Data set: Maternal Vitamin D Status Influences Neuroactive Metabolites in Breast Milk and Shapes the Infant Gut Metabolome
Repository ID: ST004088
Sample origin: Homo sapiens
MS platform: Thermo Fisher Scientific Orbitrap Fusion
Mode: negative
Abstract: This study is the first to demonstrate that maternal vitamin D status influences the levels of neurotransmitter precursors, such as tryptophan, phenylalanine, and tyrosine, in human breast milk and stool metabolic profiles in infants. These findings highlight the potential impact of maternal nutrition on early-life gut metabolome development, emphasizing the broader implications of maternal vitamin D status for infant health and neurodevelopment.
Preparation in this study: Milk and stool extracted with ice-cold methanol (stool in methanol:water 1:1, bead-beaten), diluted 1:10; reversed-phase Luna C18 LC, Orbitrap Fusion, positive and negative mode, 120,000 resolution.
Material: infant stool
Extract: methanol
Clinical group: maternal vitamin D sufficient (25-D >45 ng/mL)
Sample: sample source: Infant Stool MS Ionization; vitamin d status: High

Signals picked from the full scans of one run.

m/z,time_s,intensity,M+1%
430.1984,1149,2.7e4,-
117.0192,1151,5.7e4,-
421.2594,1151,3.9e4,31
145.9307,1152,6.3e4,-
506.3487,1152,4.7e4,35
112.9855,1152,7.7e4,-
117.9286,1153,4.5e4,-
145.0506,1153,3.5e4,-
533.2790,1153,3.0e4,-
162.9824,1154,3.9e4,-
463.3065,1154,5.1e4,-
296.9777,1154,3.8e4,-
500.2688,1155,2.8e4,-
547.2948,1155,2.7e4,37
398.2368,1155,8.4e4,23
362.9578,1155,2.5e4,-
117.0192,1156,5.6e4,-
145.0506,1156,3.8e4,-
158.0823,1157,1.4e5,-
437.2907,1157,1.2e5,25
174.9561,1157,5.7e4,-
112.9855,1158,7.6e4,-
117.0192,1160,5.4e4,-
207.1390,1161,8.8e4,15
117.0192,1162,6.0e4,-
145.9307,1162,6.1e4,-
458.2581,1162,2.7e4,-
513.2892,1162,2.7e4,-
407.3277,1163,6.6e4,25
611.3796,1163,5.9e4,41
145.0506,1163,4.0e4,-
352.8532,1163,2.3e4,-
415.1430,1163,2.3e4,-
309.1706,1163,1.0e5,19
472.3643,1163,4.8e4,31
362.9554,1163,2.8e4,-
362.9850,1164,2.2e4,-
315.2538,1165,2.9e4,20
617.2936,1165,2.6e4,-
112.9855,1166,7.7e4,-
